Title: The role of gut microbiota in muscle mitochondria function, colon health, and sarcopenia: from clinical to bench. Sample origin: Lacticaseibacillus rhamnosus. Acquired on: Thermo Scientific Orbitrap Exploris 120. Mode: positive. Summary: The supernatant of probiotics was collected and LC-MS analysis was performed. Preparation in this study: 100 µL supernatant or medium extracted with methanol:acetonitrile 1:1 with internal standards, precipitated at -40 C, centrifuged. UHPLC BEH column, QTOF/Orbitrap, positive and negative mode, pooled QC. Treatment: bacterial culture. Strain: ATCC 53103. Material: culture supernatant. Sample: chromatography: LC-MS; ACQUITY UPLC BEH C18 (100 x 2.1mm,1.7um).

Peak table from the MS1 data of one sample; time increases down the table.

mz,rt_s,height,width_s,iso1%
626.4,181,9.9e5,3,48
317.2,181,8.6e5,5,-
635.4,181,8.3e5,4,27
476.2,181,7.9e5,3,-
1001.5,181,7.1e5,3,55
696.3,181,6.9e5,3,-
535.3,181,6.7e5,4,-
635.9,181,6.6e5,4,-
466.2,181,6.4e5,3,-
333.2,181,6.4e5,3,-
622.3,181,6.3e5,2,-
741.4,181,6.1e5,7,-
569.8,181,5.5e5,5,-
136.1,182,2.1e6,3,-
736.4,182,9.2e5,3,45
123.0,182,7.5e5,2,-
657.9,182,6.7e5,5,-
679.9,182,6.0e5,4,-
723.9,182,5.5e5,4,-
381.2,182,3.9e6,3,18
371.2,182,3.0e6,4,15
245.1,182,2.1e6,3,-
219.0,182,1.6e6,3,-
195.1,182,1.5e6,3,-
679.4,182,1.0e6,5,24
307.1,182,9.6e5,4,-
701.4,182,9.0e5,5,41
723.4,182,8.1e5,5,-
701.9,182,7.2e5,4,-
745.4,182,6.7e5,4,42
767.4,182,6.7e5,3,-
643.3,182,5.1e5,3,-
767.9,182,4.6e5,3,-
206.0,184,4.9e6,3,-
373.0,184,1.8e6,3,-
540.0,184,8.4e5,2,-
267.1,184,7.0e5,3,-
283.1,184,6.5e5,2,-
401.9,184,9.7e5,3,-
303.9,184,7.1e5,2,-
697.3,184,6.3e5,5,-
719.3,184,5.0e5,5,-
257.0,185,1.6e6,3,-
597.9,185,4.6e5,4,-
166.9,186,5.1e6,4,-
251.0,186,1.3e6,3,-
208.0,186,1.1e6,5,-
864.7,186,1.0e6,5,-
175.1,186,9.1e5,3,-
168.9,186,8.3e5,4,-
349.0,186,7.7e5,3,-
656.8,186,7.0e5,4,-
558.9,186,5.0e5,4,-
432.9,186,7.6e6,4,11
726.8,186,6.3e6,3,13
683.9,186,6.0e6,3,17
822.8,186,6.0e6,3,23
585.9,186,5.5e6,3,14
779.8,186,5.2e6,3,18
824.8,186,4.3e6,3,14
920.8,186,3.6e6,3,24
781.8,186,3.1e6,3,22
487.9,186,3.1e6,3,22
877.8,186,3.0e6,3,28
336.9,186,2.9e6,4,-
922.8,186,2.8e6,3,-
736.9,186,2.2e6,3,20
879.8,186,2.1e6,3,19
638.9,186,1.9e6,5,24
975.8,186,1.8e6,2,-
668.8,186,1.8e6,4,12
541.0,186,1.8e6,5,37
362.9,186,1.7e6,4,-
292.0,186,1.6e6,3,-
1018.7,186,1.6e6,3,-
862.7,186,1.5e6,4,40
70.1,186,1.5e6,5,-
345.0,186,1.4e6,5,-
238.9,186,1.4e6,3,-
819.8,186,1.3e6,3,-
1020.7,186,1.3e6,3,-
738.9,186,1.2e6,3,-
977.8,186,1.2e6,3,-
960.7,186,9.5e5,4,-
640.9,186,9.3e5,4,-
962.7,186,8.9e5,4,-
932.8,186,8.8e5,3,-
821.8,186,8.7e5,5,-
264.9,186,8.4e5,3,-
924.8,186,7.2e5,3,-
460.9,186,7.0e5,4,-
919.8,186,6.5e5,3,-
1060.7,186,5.8e5,3,-
1058.7,186,5.5e5,3,-
1015.7,186,5.5e5,3,-
1118.7,186,5.2e5,3,-
318.9,186,5.1e5,5,-
1116.7,186,4.9e5,3,-
724.3,186,4.7e5,3,-
768.7,186,4.6e5,4,-
